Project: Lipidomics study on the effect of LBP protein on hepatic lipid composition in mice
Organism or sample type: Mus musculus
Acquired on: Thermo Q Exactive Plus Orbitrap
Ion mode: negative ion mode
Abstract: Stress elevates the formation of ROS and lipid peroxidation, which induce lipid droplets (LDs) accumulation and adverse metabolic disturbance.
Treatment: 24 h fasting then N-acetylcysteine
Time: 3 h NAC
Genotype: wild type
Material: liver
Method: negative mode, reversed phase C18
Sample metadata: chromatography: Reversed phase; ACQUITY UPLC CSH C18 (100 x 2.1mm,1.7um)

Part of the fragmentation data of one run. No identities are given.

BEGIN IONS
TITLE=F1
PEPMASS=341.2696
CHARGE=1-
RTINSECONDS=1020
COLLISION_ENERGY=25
75.008 100
88.004 20
110.937 19
144.899 20
239.040 81
257.052 22
281.088 55
283.263 42
297.244 77
301.207 85
301.250 31
330.849 19
341.270 38
END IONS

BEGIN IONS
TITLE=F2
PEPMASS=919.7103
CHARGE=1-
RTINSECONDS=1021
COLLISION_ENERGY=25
301.206 23
301.241 19
344.126 13
402.899 13
585.652 12
741.608 100
873.704 30
END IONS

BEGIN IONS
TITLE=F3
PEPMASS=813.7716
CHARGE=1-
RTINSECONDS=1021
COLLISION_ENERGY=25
81.157 70
87.652 80
110.934 84
126.660 86
144.899 100
301.229 86
END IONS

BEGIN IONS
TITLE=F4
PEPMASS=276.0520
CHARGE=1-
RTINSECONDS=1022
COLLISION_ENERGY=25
119.902 6
208.064 100
228.798 12
276.053 8
END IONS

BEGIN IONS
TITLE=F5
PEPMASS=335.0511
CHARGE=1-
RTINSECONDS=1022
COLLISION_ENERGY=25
130.979 12
154.932 15
189.959 13
265.048 100
297.700 14
301.216 72
335.053 85
END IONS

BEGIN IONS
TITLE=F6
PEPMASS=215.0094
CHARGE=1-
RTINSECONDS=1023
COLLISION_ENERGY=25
214.960 1
215.009 100
215.048 1
215.058 1
215.128 1
END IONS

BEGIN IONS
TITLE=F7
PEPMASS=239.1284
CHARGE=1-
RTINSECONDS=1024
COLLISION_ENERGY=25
87.883 8
102.956 100
112.985 10
114.021 9
153.095 8
154.064 11
162.892 10
195.103 12
195.138 55
195.172 11
221.121 9
223.027 15
239.129 28
END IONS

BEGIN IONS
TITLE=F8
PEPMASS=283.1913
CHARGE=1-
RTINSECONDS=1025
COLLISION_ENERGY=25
221.191 12
265.182 15
283.194 100
END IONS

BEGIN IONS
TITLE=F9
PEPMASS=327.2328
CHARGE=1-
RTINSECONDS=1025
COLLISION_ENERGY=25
75.008 65
92.003 39
110.933 34
156.995 37
176.876 36
247.906 37
255.233 40
283.243 100
END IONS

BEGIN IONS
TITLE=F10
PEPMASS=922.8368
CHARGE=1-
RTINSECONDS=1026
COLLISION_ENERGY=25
179.014 20
224.869 23
233.873 24
301.209 100
END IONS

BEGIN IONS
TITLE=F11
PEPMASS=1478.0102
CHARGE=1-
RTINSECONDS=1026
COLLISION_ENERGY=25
77.024 18
78.958 22
111.146 20
144.894 23
152.995 52
186.791 19
230.771 20
231.293 29
279.233 100
280.233 20
281.246 25
415.225 50
855.098 22
END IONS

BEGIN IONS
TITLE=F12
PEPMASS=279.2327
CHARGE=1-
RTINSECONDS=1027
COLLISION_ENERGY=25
89.071 2
279.233 100
END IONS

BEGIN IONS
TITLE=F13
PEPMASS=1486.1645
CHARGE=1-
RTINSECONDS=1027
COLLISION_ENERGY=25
78.958 36
301.219 75
519.434 12
882.980 13
921.827 15
1398.179 15
1486.185 100
END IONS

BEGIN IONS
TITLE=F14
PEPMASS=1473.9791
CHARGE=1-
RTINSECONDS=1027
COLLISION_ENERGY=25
78.958 18
152.995 56
224.097 16
231.107 17
279.233 100
280.237 24
281.250 17
305.248 24
327.311 18
361.335 16
415.229 35
695.470 22
721.483 20
1473.985 79
END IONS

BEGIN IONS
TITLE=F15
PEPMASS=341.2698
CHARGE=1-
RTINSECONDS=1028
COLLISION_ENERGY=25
75.008 100
92.880 17
101.023 22
110.933 26
113.023 23
239.041 40
281.088 42
283.265 24
297.243 74
341.271 27
END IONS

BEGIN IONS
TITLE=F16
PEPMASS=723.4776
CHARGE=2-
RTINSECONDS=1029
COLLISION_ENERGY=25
78.664 4
78.942 3
85.342 4
137.013 4
147.514 4
152.995 10
190.491 4
279.233 100
280.237 14
301.206 14
330.641 4
415.227 14
419.256 6
452.594 4
723.482 10
END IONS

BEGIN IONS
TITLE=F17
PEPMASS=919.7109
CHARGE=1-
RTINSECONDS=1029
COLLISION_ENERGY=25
110.935 19
227.115 29
227.138 39
255.267 17
301.211 35
315.785 18
584.295 17
741.606 100
873.707 27
879.280 19
END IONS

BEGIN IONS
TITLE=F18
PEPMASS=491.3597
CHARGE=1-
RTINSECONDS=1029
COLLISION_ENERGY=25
79.786 52
226.917 100
226.941 78
301.207 72
END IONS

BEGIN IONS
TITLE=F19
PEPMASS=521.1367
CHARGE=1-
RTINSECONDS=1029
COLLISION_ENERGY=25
212.868 35
301.222 69
437.041 51
461.081 54
479.090 100
END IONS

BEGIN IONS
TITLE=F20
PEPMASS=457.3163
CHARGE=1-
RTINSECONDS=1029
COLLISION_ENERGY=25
83.049 100
99.008 76
105.937 62
231.476 60
END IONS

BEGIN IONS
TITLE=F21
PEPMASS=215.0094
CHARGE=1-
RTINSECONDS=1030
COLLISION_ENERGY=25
214.782 1
214.961 1
215.009 100
215.048 1
215.058 1
215.127 1
END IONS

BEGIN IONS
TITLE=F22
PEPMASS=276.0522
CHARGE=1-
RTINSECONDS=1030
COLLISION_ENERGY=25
75.193 8
78.668 7
82.972 7
143.327 7
208.064 100
228.644 8
END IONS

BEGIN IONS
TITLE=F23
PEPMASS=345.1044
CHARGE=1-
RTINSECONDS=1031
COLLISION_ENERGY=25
115.919 47
158.938 34
239.041 89
248.187 33
299.097 65
301.209 100
308.907 78
END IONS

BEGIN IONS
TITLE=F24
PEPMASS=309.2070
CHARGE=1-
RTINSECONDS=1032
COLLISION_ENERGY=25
76.962 17
144.900 29
149.097 63
174.955 100
293.212 58
END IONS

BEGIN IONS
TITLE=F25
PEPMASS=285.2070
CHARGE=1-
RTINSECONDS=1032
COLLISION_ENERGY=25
75.007 22
285.207 100
END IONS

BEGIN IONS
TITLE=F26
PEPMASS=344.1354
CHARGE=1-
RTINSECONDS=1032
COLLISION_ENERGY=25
81.036 43
168.047 70
207.893 45
208.064 89
301.237 100
END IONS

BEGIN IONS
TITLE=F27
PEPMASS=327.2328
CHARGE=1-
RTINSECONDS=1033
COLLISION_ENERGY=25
75.007 27
136.153 28
283.243 100
END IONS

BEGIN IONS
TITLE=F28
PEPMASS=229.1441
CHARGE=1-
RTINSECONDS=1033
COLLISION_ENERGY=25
92.927 22
99.924 7
102.955 6
167.144 9
211.097 8
211.134 19
229.143 100
END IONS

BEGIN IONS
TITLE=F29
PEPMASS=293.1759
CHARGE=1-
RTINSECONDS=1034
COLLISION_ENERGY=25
193.159 18
208.065 7
220.146 16
221.154 71
236.105 100
249.186 8
293.177 60
END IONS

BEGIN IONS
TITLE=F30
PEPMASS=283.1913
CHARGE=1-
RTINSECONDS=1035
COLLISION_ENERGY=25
84.954 8
148.972 7
265.181 17
283.195 100
END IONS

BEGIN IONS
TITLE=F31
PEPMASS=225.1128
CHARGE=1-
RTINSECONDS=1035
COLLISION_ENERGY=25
87.959 11
94.919 11
137.096 14
148.899 18
163.887 30
164.895 44
181.123 27
192.890 23
203.036 13
207.103 17
225.113 100
END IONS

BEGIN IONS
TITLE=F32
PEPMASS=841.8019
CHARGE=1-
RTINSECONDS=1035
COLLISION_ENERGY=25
123.060 28
144.081 26
227.870 57
227.891 33
295.146 30
309.279 34
337.310 100
437.033 28
841.795 91
END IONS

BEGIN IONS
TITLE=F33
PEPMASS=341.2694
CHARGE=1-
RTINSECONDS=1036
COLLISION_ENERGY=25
75.007 100
94.890 15
115.920 36
158.974 17
222.840 37
239.041 30
281.087 46
283.264 36
295.952 15
297.243 56
299.097 17
301.223 54
341.270 32
END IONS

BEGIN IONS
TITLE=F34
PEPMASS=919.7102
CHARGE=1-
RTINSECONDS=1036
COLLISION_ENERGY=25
93.888 9
257.891 10
292.901 9
301.232 41
741.604 100
861.985 10
873.706 29
END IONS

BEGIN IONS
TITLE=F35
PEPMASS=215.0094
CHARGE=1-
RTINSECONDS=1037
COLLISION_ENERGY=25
214.960 1
215.009 100
215.048 1
215.128 1
END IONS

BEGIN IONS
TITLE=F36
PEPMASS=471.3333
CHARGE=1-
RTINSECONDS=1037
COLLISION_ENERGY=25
113.023 47
283.159 34
283.256 35
300.735 39
301.232 100
471.329 53
END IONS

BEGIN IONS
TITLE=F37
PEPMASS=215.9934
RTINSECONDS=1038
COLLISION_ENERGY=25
125.872 1
144.008 2
157.862 1
215.993 100
END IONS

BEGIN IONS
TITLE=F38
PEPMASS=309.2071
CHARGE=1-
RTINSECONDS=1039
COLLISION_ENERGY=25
139.974 20
149.096 47
174.955 100
222.849 33
249.221 28
293.212 57
END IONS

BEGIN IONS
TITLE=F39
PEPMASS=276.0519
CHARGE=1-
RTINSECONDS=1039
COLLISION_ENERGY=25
181.896 8
208.064 100
226.844 26
END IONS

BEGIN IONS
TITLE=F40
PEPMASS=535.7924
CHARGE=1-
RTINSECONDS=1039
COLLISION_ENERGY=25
183.207 69
234.785 79
255.741 73
301.207 100
301.239 96
401.228 76
END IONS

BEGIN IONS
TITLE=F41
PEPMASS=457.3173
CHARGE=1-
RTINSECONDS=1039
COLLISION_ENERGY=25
83.049 100
91.087 78
197.211 63
315.922 67
441.778 58
457.320 75
END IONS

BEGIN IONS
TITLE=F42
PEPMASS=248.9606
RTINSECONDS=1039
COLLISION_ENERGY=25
112.985 100
154.973 39
END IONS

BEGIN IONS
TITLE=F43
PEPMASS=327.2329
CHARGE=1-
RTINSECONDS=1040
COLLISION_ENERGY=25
75.008 76
94.126 32
117.865 29
171.879 37
230.847 40
283.243 100
284.002 36
301.236 35
END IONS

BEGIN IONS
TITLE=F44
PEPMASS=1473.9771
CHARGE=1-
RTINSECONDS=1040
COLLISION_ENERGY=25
152.995 31
189.859 12
207.022 13
279.234 100
281.246 17
301.208 24
305.246 20
415.226 38
433.242 16
558.832 14
721.479 18
753.731 14
820.642 14
826.051 13
1473.968 70
END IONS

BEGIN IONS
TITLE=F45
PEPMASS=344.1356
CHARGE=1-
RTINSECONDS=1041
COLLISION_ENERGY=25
79.085 74
195.124 77
208.064 100
231.215 73
301.225 66
END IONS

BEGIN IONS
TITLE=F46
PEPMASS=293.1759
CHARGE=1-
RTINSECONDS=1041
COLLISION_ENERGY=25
193.159 13
208.064 8
220.146 19
221.154 69
236.077 3
236.105 100
249.186 8
293.177 58
END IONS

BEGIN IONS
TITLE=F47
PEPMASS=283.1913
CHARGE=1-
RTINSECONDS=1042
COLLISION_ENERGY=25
131.949 47
221.190 60
239.201 65
265.181 100
END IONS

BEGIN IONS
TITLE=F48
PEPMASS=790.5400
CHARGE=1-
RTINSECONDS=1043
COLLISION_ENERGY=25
109.128 10
110.942 13
144.898 13
283.271 53
301.213 19
327.233 100
327.773 11
480.307 16
790.544 60
END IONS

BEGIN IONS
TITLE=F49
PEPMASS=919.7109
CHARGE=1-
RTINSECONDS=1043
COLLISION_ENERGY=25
104.967 13
231.290 19
301.215 15
519.963 14
741.611 100
873.705 42
END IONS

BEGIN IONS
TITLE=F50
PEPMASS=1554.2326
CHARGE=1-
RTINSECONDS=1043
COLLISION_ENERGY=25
98.278 15
109.432 17
113.777 17
121.045 16
124.303 16
130.249 14
178.137 16
189.083 15
209.571 16
216.918 18
301.226 100
END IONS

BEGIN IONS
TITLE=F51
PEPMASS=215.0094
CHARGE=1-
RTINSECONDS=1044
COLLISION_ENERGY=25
182.859 1
215.009 100
END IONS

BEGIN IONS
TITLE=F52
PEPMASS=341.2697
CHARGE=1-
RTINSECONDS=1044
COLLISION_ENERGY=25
75.008 100
110.942 16
157.951 16
168.809 15
206.247 14
222.840 31
239.042 40
280.979 15
281.089 66
283.264 43
297.244 52
299.101 20
301.204 38
301.246 36
341.270 35
END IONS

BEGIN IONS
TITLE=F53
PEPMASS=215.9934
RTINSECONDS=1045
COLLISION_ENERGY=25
125.872 1
144.008 2
157.862 1
215.993 100
END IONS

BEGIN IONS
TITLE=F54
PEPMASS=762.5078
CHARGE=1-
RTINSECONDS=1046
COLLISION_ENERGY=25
138.906 19
150.171 22
156.894 21
231.047 24
255.174 20
255.233 77
283.243 59
327.232 100
392.066 22
690.805 21
762.513 82
END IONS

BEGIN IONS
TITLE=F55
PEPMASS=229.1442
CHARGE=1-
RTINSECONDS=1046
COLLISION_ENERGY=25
75.008 8
92.927 16
107.986 7
167.143 9
183.832 7
211.133 19
229.144 100
END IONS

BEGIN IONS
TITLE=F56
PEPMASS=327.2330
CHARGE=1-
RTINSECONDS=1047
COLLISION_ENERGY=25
75.008 44
230.852 53
283.243 100
END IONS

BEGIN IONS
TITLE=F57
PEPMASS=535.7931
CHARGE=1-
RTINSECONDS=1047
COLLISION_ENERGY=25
77.370 17
134.634 16
144.578 18
166.530 14
173.281 15
301.221 100
419.783 16
END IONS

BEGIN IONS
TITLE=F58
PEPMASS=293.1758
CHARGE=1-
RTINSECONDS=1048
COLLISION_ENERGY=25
193.159 16
208.065 9
220.146 15
221.154 74
236.105 100
249.186 7
293.178 63
END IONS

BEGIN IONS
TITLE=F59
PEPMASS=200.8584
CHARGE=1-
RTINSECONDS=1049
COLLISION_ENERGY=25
97.028 4
99.925 18
115.920 8
139.076 7
139.112 20
157.086 7
158.892 17
158.975 5
183.065 4
183.102 11
200.858 100
END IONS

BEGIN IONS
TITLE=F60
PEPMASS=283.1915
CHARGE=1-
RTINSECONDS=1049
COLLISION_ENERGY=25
103.061 35
221.191 81
239.202 54
258.269 35
265.181 100
END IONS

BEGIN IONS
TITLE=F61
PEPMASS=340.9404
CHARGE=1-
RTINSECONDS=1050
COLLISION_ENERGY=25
75.008 91
115.920 79
137.846 20
158.975 53
222.842 100
239.041 49
281.089 54
283.264 40
297.243 57
301.206 32
END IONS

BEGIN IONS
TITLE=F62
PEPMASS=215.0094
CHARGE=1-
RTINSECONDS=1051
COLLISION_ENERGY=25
182.860 1
215.009 100
END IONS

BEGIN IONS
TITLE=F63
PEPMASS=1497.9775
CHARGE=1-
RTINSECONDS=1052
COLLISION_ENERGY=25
121.974 24
144.912 23
152.995 37
279.234 100
301.233 30
415.225 37
END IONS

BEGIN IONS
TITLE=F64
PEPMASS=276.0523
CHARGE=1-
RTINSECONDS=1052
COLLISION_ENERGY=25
92.892 10
162.862 10
208.065 100
227.281 28
END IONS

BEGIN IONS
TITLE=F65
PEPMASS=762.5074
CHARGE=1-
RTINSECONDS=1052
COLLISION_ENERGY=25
255.232 83
261.776 15
269.774 16
283.244 41
327.234 100
452.281 21
561.648 20
762.514 58
END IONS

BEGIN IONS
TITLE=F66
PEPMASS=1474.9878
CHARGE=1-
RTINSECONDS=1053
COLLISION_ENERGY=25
78.958 31
110.933 21
152.995 34
279.233 100
301.218 34
307.267 19
415.226 38
714.796 21
1454.718 24
END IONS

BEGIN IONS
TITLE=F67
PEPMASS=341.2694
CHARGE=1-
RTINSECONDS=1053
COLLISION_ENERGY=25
75.008 100
115.920 53
158.974 41
163.980 17
222.840 76
230.765 17
239.041 46
281.088 42
283.264 48
297.242 54
299.100 28
341.269 41
END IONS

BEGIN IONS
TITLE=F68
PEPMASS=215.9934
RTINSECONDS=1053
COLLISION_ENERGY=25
125.872 1
144.008 2
157.862 1
215.993 100
END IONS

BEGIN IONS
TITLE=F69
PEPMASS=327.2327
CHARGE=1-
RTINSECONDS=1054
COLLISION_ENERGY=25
75.008 37
215.982 16
283.243 47
327.229 100
END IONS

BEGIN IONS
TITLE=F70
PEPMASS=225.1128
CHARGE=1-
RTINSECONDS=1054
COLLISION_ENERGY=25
75.031 12
99.925 10
110.935 10
141.911 13
148.900 14
163.077 13
163.111 18
163.887 14
164.894 17
181.086 20
181.123 23
181.160 12
192.890 25
207.102 18
225.112 100
END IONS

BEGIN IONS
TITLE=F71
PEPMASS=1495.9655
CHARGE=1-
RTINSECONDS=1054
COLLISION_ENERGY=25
110.939 20
136.866 18
152.995 25
174.132 20
279.232 100
301.226 72
337.381 24
415.228 31
1265.067 21
1277.045 24
END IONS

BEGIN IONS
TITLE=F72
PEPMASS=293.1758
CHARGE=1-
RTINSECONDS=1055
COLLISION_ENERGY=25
193.160 18
208.065 11
220.147 18
221.154 74
236.105 100
249.186 9
293.178 63
END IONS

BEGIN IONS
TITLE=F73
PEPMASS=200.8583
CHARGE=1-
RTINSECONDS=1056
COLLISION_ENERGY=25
80.914 2
97.028 4
99.925 12
107.899 3
115.920 7
139.075 5
139.112 20
157.086 9
157.123 5
158.892 20
158.975 5
183.065 4
183.102 9
200.858 100
END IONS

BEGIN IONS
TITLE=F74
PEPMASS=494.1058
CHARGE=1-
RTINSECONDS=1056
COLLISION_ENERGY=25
222.849 10
267.943 10
383.764 10
456.133 37
458.129 100
494.104 57
END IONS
